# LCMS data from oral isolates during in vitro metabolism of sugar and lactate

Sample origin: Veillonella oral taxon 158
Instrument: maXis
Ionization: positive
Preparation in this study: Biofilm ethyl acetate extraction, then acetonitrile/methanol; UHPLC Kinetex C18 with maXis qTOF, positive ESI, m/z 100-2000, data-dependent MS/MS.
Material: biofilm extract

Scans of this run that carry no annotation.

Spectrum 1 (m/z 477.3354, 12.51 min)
107.0488:7 108.0516:5 116.0529:16 135.0782:6 149.0568:19 150.0641:5 151.1496:5 163.1152:5 164.1150:6 167.0719:9 168.0725:5 170.1040:4 172.1161:10 177.9667:6 227.1397:5 270.9773:4 285.0348:6 307.2098:5 393.2788:5 421.3723:5 422.3411:4 429.3763:4 435.2687:4 437.3018:4 439.1302:80 440.1377:8 457.3060:5 459.2743:5 459.3233:5 459.4023:5 474.3113:8 474.4082:6 475.1010:14 475.3184:28 475.3914:8 477.3334:100

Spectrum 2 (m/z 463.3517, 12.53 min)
113.9599:5 122.9826:5 161.0951:5 167.0832:5 169.0337:6 169.9846:5 170.0028:5 188.9884:6 190.1640:5 217.1032:5 227.0408:4 264.0665:5 268.9561:5 269.9656:6 276.0390:5 282.2714:5 310.3113:6 311.3152:5 327.2257:8 334.2340:5 378.2595:6 386.2946:5 396.2184:5 403.2932:5 412.4368:5 419.2878:5 420.3041:5 421.3032:6 423.3643:5 443.2228:5 446.2446:5 447.3215:5 460.3103:12 460.7940:5 461.3214:5 463.3489:100

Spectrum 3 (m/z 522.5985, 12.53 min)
117.0505:7 148.1139:7 148.9823:9 150.1301:16 172.1137:7 173.0768:9 181.1080:8 184.0754:7 192.1395:8 212.1468:8 212.9679:7 228.0525:7 268.2940:8 270.3139:13 272.1182:9 278.2090:7 331.1848:7 350.3061:9 355.1409:8 358.1740:9 435.2522:10 477.3013:7 477.3298:7 478.3236:10 479.3456:7 483.3578:10 484.3447:7 485.1202:7 502.4464:7 505.3010:8 506.2599:7 519.3297:9 519.5638:11 520.2979:11 520.4870:16 522.5976:100

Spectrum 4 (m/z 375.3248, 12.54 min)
116.0513:9 168.9509:9 169.1087:5 172.1142:56 173.1277:8 173.1964:4 174.1064:11 198.1248:7 211.2144:8 289.2576:4 299.1705:10 312.3203:6 314.1800:9 327.2272:6 329.2499:7 335.2645:7 336.2710:9 337.2885:5 355.1971:8 373.2054:6 373.3021:7 375.3225:100

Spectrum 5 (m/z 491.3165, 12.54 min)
111.1014:15 112.1085:14 140.1583:15 153.1434:14 161.0976:15 172.1174:33 187.0318:18 197.1372:14 218.0778:18 229.0815:14 245.1029:15 257.1125:16 264.1409:14 270.9737:14 271.1375:15 288.1515:14 289.1797:15 297.1464:14 314.1448:18 319.1322:19 320.1308:29 321.1248:32 322.1292:20 323.1310:19 350.3379:15 356.1167:14 374.9188:14 431.2837:13 447.2453:14 488.1128:28 488.2814:14 488.4215:28 489.1041:19 489.3337:32 489.4309:33 491.3126:100

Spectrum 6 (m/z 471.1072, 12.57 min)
116.0527:23 128.1448:7 135.0042:7 142.0257:7 157.1387:8 165.1696:7 170.1506:8 172.1149:58 173.1160:12 184.0687:8 184.8850:7 200.9515:17 255.2127:7 266.0168:8 270.0145:8 285.0151:9 297.2148:7 312.3060:10 326.3024:10 336.9402:8 381.3155:9 395.1533:7 395.3173:8 400.2030:7 420.3352:9 421.3109:7 431.3041:7 451.3966:8 452.3077:8 455.3573:8 456.2892:7 469.2985:7 469.3279:8 469.3542:13 469.4529:8 471.1038:100

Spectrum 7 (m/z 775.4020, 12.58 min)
116.0519:16 150.1308:2 172.1149:61 173.1191:9 174.1084:3 184.0722:6 204.0821:2 399.1927:100 400.1942:19 401.1864:7 493.3259:3 494.3348:2 494.5541:4

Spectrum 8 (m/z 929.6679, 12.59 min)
116.0529:24 135.0040:9 155.0733:8 172.1143:85 174.1157:9 244.9811:8 312.0420:10 326.1835:8 329.1556:8 345.1368:10 350.3113:9 359.1496:10 361.2535:9 388.1072:8 399.1895:100 400.1945:37 401.1896:21 412.6545:9 446.1515:10 477.2615:12 493.3334:8 540.5564:8 548.5053:9 550.0229:16 554.4318:9 572.5428:11 617.7377:8 623.2205:8 643.4504:10 644.0095:10 666.4833:11 752.0273:9 779.7464:8 792.5585:12 793.5297:10 927.5400:8

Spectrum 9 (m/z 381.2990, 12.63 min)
155.9957:6 172.1267:8 177.1260:5 184.0725:6 188.0210:6 200.1496:4 203.0175:6 204.0880:4 226.0522:5 251.1783:8 264.2650:13 265.2708:7 267.0891:8 308.7394:4 311.0973:5 315.2297:15 325.2428:8 329.1306:11 341.2009:5 359.2518:5 371.3127:7 381.2979:100

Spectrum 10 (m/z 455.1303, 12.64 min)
100.0385:4 117.0655:4 127.0702:5 128.1426:4 152.0734:5 159.1157:4 172.1146:28 177.1631:4 189.0047:4 204.0867:7 227.1516:4 229.1586:4 233.1142:4 241.1494:5 262.9260:5 302.2210:6 311.3115:4 326.0652:5 357.2666:5 388.2448:5 394.3625:4 395.3234:4 409.3436:4 415.1084:5 415.1873:100 415.2707:5 416.1887:40 417.1823:13 425.3357:4 427.3619:6 435.3225:6 437.3360:6 452.4249:10 452.5170:5 453.3328:6 453.4216:5

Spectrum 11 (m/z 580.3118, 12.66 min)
145.0632:6 156.1372:12 161.1277:6 166.0863:5 172.1142:14 189.1372:40 190.1349:10 199.0893:5 204.0878:5 224.0248:5 230.0249:5 277.1407:5 282.2794:49 283.2781:6 284.2896:5 289.2572:5 297.2702:6 300.2917:15 308.2934:8 372.0171:8 375.9942:6 397.2802:6 415.2054:5 421.3105:5 437.0055:5 447.3530:12 480.5453:5 513.2496:5 527.2897:6 559.2985:5 561.3995:10 561.4986:5 564.5301:38 565.5485:10 578.5043:6 580.3113:100

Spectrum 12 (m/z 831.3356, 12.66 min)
116.0527:8 125.0020:3 140.1411:8 172.1141:53 173.1168:4 174.1116:3 184.0719:23 185.0775:3 204.0851:3 212.2363:2 285.0254:3 287.0221:3 382.0573:6 383.0504:2 384.0558:3 393.2055:9 415.1875:15 416.1899:3 436.3860:3 439.1323:100 440.1349:26 440.4361:4 441.1310:47 442.1324:10 443.1241:4 447.3523:3 448.3654:3 650.5824:4 651.5950:3 652.5942:4 828.7112:3 829.6730:3

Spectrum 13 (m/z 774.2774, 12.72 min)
128.1380:14 156.1363:18 158.9650:16 161.9574:14 172.1158:56 173.1154:16 184.0720:90 204.0879:15 243.0722:22 245.0683:21 286.0272:16 352.1024:36 365.3059:26 415.1794:39 421.3310:35 422.3443:16 430.9095:15 433.2806:14 447.1601:27 448.1572:19 449.1587:30 455.1238:100 456.1307:29 457.1215:57 458.1331:17 477.3322:18 480.3403:14 631.5601:15 725.5496:17 753.5180:14 771.4818:19 771.4988:16 771.5908:17 772.5742:16 772.6206:40 774.2751:23

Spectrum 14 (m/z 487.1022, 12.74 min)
116.0555:14 148.0289:14 156.1373:100 156.1720:11 157.1407:14 162.0840:14 227.1964:11 228.2331:23 243.0718:10 253.1057:12 264.2343:10 265.0598:10 271.2125:10 283.2644:10 288.1480:12 295.1288:10 309.3199:10 311.2901:11 321.1459:10 400.2887:14 419.3072:10 422.3492:11 423.1588:16 425.3807:12 426.1445:10 442.4097:10 446.3406:10 447.1548:27 447.3181:17 448.3270:11 451.3200:15 453.2034:11 484.3106:11 484.4709:36 485.3745:71 487.0964:32

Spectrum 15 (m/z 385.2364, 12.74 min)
95.0851:6 98.9763:6 101.0682:6 107.9625:5 123.1126:5 136.1186:5 140.1427:6 145.1025:5 161.1454:5 163.0762:5 173.1358:6 175.9729:5 180.0434:4 184.0712:4 189.0811:5 193.1945:5 200.1522:4 207.2157:5 216.1889:6 220.1248:5 243.1963:6 245.1150:6 264.2699:6 301.2113:5 315.2274:10 316.2359:5 322.2167:7 340.2638:6 341.7633:6 346.2999:11 362.8552:5 367.3318:9 368.3386:5 383.2963:5 383.4438:7 385.2343:100

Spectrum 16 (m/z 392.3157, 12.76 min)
119.0895:5 120.9843:6 122.0967:6 133.1007:3 134.9970:4 149.0208:4 165.0721:5 172.1177:18 173.1200:6 184.0750:11 197.1368:6 204.0842:4 236.0308:6 241.1583:5 247.0599:3 261.1698:4 262.2515:3 264.0498:5 264.2685:4 292.2875:6 309.1972:3 310.3088:8 311.3040:6 312.3231:4 348.1614:4 349.2689:4 351.1646:4 353.2786:5 357.2623:4 358.3051:3 360.3422:4 375.0298:4 380.7710:4 390.1798:3 390.3172:4 392.3127:100

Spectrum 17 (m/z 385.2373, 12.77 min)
137.0092:8 140.1485:9 147.1102:7 159.1155:6 161.1301:10 172.1153:8 185.1257:6 186.0800:6 187.1131:7 219.2044:5 260.2058:6 285.2062:5 324.2488:6 326.0827:5 329.2095:6 341.8992:9 342.2047:7 344.1920:9 345.1785:7 346.3016:12 355.7892:7 369.3169:7 380.7244:3 381.3965:3 383.2332:4 383.2875:7 383.3198:8 383.4475:5 385.2354:100

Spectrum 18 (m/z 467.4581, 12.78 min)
95.0831:7 116.0519:13 128.1401:9 139.0363:9 155.0102:8 157.1719:8 158.1529:7 172.1148:16 173.1148:7 178.9075:8 183.1872:15 189.1221:8 201.1913:9 203.1449:7 208.0800:7 215.1454:7 221.9770:9 236.0553:7 262.9191:7 270.3085:8 285.2162:7 298.2719:10 311.2951:18 312.2985:14 405.3332:8 424.2647:9 425.3763:7 435.3218:7 442.2964:7 451.3309:11 452.3292:8 464.4112:23 465.2879:8 465.3329:31 465.4257:12 467.4532:100

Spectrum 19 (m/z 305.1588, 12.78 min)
119.0851:6 257.2224:8 295.0192:11 303.2316:5 303.2628:13 305.1571:100

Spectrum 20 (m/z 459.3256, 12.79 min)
116.0542:6 133.0960:6 161.1376:7 166.0912:5 167.9884:5 172.1152:13 212.9382:7 225.1638:7 269.9452:6 272.1339:7 292.0763:8 303.2210:6 310.2582:6 324.2629:6 336.9711:6 361.2832:8 392.3191:5 403.2840:6 407.4150:6 418.0655:5 419.2934:6 420.0702:7 420.1302:7 420.3260:6 421.3630:5 439.1417:8 440.3628:7 443.3347:6 444.8109:6 445.3063:6 447.3286:6 448.8115:6 456.3611:5 457.2873:13 457.4623:10 459.3206:100

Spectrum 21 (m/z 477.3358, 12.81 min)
107.0515:5 109.1006:3 116.0552:3 135.0020:3 135.0802:2 147.0763:2 148.0821:2 165.0542:3 167.0704:2 167.9942:3 169.0022:3 174.0666:2 200.1548:3 204.0961:3 221.1919:2 270.9730:3 293.1448:2 295.2516:2 301.9680:2 333.2697:3 335.0087:2 364.8860:2 394.3459:3 421.2979:3 434.2760:3 437.3160:4 439.1296:10 440.1392:3 459.3440:3 474.3078:4 474.4138:6 475.0978:3 475.3157:26 475.4034:5 475.4427:2 477.3323:100

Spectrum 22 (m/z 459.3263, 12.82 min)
106.0704:5 136.1231:4 147.1150:3 149.0281:4 156.1371:5 167.9973:4 170.1114:4 173.1357:3 195.0994:3 215.1833:4 221.1327:3 222.1223:4 226.1535:4 247.1630:5 249.1538:4 262.0388:4 265.9612:5 283.2400:3 285.2296:3 292.0792:5 309.2776:3 375.2571:3 389.2726:3 402.3137:4 413.3700:4 421.3247:4 435.2802:3 439.3505:3 440.3640:8 443.3361:3 451.2943:4 456.4483:3 457.2592:3 457.3073:4 457.3640:4 459.3213:100

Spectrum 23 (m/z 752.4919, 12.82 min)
97.1003:10 139.1185:11 145.9946:9 150.1234:10 165.1590:11 173.0842:10 226.1864:10 226.9564:12 232.0818:10 311.0090:10 337.2928:13 357.2246:10 391.3678:11 415.1888:11 423.2814:9 431.2846:9 444.2111:11 445.2982:10 455.1158:9 457.3050:9 457.8839:12 542.4897:10 549.2292:11 595.4506:10 600.3168:10 617.8687:12 695.4512:9 725.5250:12 733.9680:12 744.6715:12 748.5433:9 749.5153:9 750.4254:15 750.5168:15 750.5711:24 752.4880:100

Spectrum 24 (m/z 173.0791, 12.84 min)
116.0525:8 118.0535:10 135.0987:5 139.9906:10 150.9707:7 155.1389:9 173.0781:100

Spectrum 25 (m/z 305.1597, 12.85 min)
135.0755:90 143.0804:72 167.9947:100 238.9042:93 245.1895:73 287.2329:73 294.1343:75 302.6876:42 303.1032:50 303.2319:82

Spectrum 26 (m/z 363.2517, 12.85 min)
149.0248:100 158.9640:73 167.9927:100 169.9971:26 177.1654:33 186.1342:48 226.9479:80 251.1212:28 252.2671:27 279.1551:21 281.0703:49 320.2509:40 320.2794:31 323.2916:31 337.9948:31 361.0944:35 361.2076:60 361.3589:30

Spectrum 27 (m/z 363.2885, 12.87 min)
109.1004:34 149.0218:52 158.9607:82 163.0554:44 167.9932:86 184.0788:25 195.1018:28 226.9468:100 258.9771:26 264.2562:23 286.1979:30 320.2861:43 321.2924:20 322.2980:18 323.2562:29 323.2929:66 337.0985:32 346.3138:41 347.1810:30 350.9065:18 359.1826:30 360.3225:28 361.2638:20 361.3245:32

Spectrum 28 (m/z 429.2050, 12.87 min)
116.0532:13 151.0340:12 156.9560:12 158.9644:13 162.1317:11 167.9996:12 172.1121:25 175.1471:16 186.1285:12 192.9340:16 215.1800:14 219.2128:10 225.1187:14 226.9531:33 227.0788:13 233.1528:11 258.1259:12 283.0218:12 287.9784:11 297.0731:10 300.1614:11 300.2924:16 314.1604:11 320.0048:10 327.2510:13 341.3284:14 349.2718:11 362.9178:13 385.3000:11 385.7690:13 387.2587:23 389.2667:14 426.3946:11 427.3051:16 427.4763:15 429.1992:100

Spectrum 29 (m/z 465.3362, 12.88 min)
127.1280:3 128.9547:3 134.1033:3 137.1371:4 140.1388:4 168.0821:4 173.1249:3 181.1206:3 188.9848:3 198.1407:4 226.0393:4 239.1469:3 243.0700:4 246.0874:3 311.2470:3 313.1705:3 324.2695:3 382.3562:3 393.2748:3 403.3222:3 404.2591:3 405.0037:3 407.2939:3 423.3951:3 424.2400:3 427.3643:3 446.2510:3 462.2550:5 462.3019:4 462.3994:5 463.2602:4 463.3473:15 463.4075:4 465.3309:100

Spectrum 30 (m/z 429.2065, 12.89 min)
137.1301:9 147.1133:9 154.0326:11 158.9595:10 163.1164:11 172.1124:28 181.1045:9 201.9350:10 213.1586:8 216.9175:9 226.9498:31 227.0737:100 245.0831:16 273.1817:12 282.2789:10 298.1820:8 299.1209:9 316.1182:9 341.2510:14 346.8620:9 352.3021:8 371.2882:11 386.1715:8 389.2871:17 408.3267:9 414.3043:10 418.2836:12 419.2488:9 419.3304:9 421.2970:13 425.3343:14 426.3995:19 427.2779:12 427.3147:19 427.4092:22 429.2048:25

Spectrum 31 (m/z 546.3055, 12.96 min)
136.1153:100 136.1523:19 137.1186:21 172.1162:34 173.0891:20 191.0368:20 196.1146:38 202.1331:25 206.0167:30 213.0166:20 217.1635:20 219.1778:22 227.1093:19 260.0788:40 265.1606:32 267.1751:66 268.1834:21 285.2291:21 287.2387:32 293.1962:19 308.2122:29 310.2312:63 311.2379:24 325.2213:20 328.2433:61 344.1493:19 372.1848:20 425.3506:20 425.4122:20 462.3145:23 477.3530:31 507.4091:19 543.4866:31 544.3004:48 544.4119:34 544.5008:38

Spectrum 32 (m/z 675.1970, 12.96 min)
116.0556:13 128.9626:12 135.0029:17 150.1301:41 172.1169:18 174.9599:11 217.1121:13 218.1066:12 219.1100:11 225.0535:11 226.9578:25 273.9796:11 312.1379:12 336.9312:12 340.1735:13 353.1944:16 358.2231:18 359.2270:15 440.1509:11 466.1087:14 468.1176:18 469.1181:11 471.1127:15 477.7434:12 517.3694:12 540.9056:11 642.4370:98 642.7336:13 642.8598:19 642.9355:100 643.4298:32 643.9506:20 671.6518:11 672.5225:13 673.4179:46 673.5376:15

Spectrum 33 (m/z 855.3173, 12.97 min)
146.9823:3 172.1152:10 184.0733:3 223.1259:3 227.0835:6 229.0853:3 243.0588:11 244.0569:3 265.0926:4 431.1762:22 432.1678:5 433.1723:10 447.1497:100 447.3668:57 448.1521:24 448.3233:6 448.3705:16 449.1472:37 449.2581:3 449.3446:12 449.3764:13 450.1503:12 450.3392:5 450.3968:3 477.3477:5 497.4124:5 519.4086:4 523.3075:4 661.6094:3 723.4919:3 724.3572:3 783.5333:3 851.6618:4 851.7205:4 853.5825:4 853.6987:4

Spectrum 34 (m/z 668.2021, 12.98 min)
116.0497:2 128.1421:5 172.1166:5 173.1202:3 225.0248:2 245.0543:3 261.0357:3 263.0709:3 264.0641:2 264.2727:3 311.2968:4 312.3074:3 343.1071:3 345.1116:4 365.1181:2 370.2771:3 387.1529:3 462.1170:11 463.1233:4 464.1133:100 465.1179:21 466.1111:24 467.1113:5 468.1030:2 523.4817:5 524.4788:6 525.4783:2 623.4036:3 648.6201:3 664.4687:2 665.4715:4 666.1948:3 666.5624:2 666.6351:3 668.2039:15

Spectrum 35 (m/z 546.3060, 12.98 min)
136.1139:10 137.1323:5 145.0671:6 149.1396:8 167.9966:6 179.1464:7 184.0920:7 196.1167:26 198.1181:6 229.1996:6 259.2464:6 260.0750:8 272.2585:5 283.1658:10 287.2468:9 288.2354:7 299.0732:6 308.2074:6 309.2271:5 310.2296:15 311.2375:6 312.2666:6 357.1909:6 372.1675:8 475.3378:5 477.3314:13 478.3421:5 481.3548:7 505.3540:5 506.3885:5 507.3278:7 527.3773:6 543.4821:10 544.2916:16 544.4832:13 546.3100:100

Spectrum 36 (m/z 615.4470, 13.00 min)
130.1588:4 132.0851:2 136.1109:6 136.1320:2 150.1264:7 164.1473:2 196.1064:3 206.0072:8 217.1637:2 244.2207:2 269.2290:2 289.9707:2 323.2470:4 325.2124:2 329.2157:3 330.2493:2 332.1508:3 339.1512:3 345.2033:2 381.1982:2 388.2037:2 420.2761:3 430.4841:2 479.3553:3 580.4847:3 597.3905:2 612.2720:8 612.4412:4 613.2803:4 613.3892:5 613.4568:15 613.5874:3 615.4404:100

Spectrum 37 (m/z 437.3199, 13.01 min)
151.1122:3 157.1005:3 163.1519:3 169.1001:3 173.1352:3 183.0190:3 190.1300:4 196.1148:4 199.1447:3 219.1095:3 225.1663:3 239.1837:3 246.1903:3 268.2607:12 269.2635:8 279.2043:3 283.2090:5 293.2128:3 295.2063:5 296.2913:5 297.2238:4 299.0244:3 303.2320:3 355.2983:4 367.3118:3 370.3606:3 397.2867:3 398.2433:3 400.4744:5 405.3400:3 419.3293:6 422.3635:4 434.3972:6 435.3191:8 435.3952:10 437.3142:100

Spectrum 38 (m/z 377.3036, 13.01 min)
105.0701:8 150.0255:12 167.0309:15 167.9908:16 175.0521:7 184.0652:8 184.8923:8 201.1635:6 226.9527:7 232.0478:5 264.2650:7 265.2858:7 275.1556:9 280.2294:5 299.2653:6 308.0320:7 317.1804:9 317.2790:11 319.2253:9 320.1861:8 322.1655:7 328.1658:6 328.3136:9 334.3037:18 335.3151:15 339.2685:6 359.2577:8 363.4304:11 372.6544:7 375.1520:5 375.2599:12 375.3332:8 377.2999:100

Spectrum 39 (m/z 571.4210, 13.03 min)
150.1241:3 155.0766:3 172.1137:2 189.1379:2 190.0148:2 191.1825:2 199.1475:2 206.1021:2 220.0827:2 225.1603:2 234.1138:2 238.9775:2 241.2008:2 243.1302:2 256.2649:2 262.0284:2 282.2822:2 284.2825:2 311.2947:2 336.2619:2 408.2742:2 412.3498:2 413.2717:2 500.3067:2 519.5293:2 529.4377:3 543.4501:2 550.3475:2 553.4393:2 565.4080:2 568.5639:2 569.3882:3 569.4501:11 569.5048:2 569.5696:2 571.4141:100

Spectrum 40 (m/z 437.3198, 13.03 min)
110.1087:10 119.0891:8 122.0545:8 130.0822:9 135.0058:9 145.0974:8 161.0917:13 165.1023:8 172.1154:14 173.0907:10 184.0733:9 187.1071:9 196.1148:8 213.1265:8 225.1624:12 235.1839:9 243.1799:8 264.2657:14 268.2681:8 271.2377:9 275.2214:8 301.2240:8 305.1849:8 319.2528:9 353.2700:8 367.3172:18 369.3214:9 391.3036:12 395.2836:8 409.3365:8 419.2812:8 421.3605:8 435.2788:13 435.3158:16 435.3644:14 437.3165:100
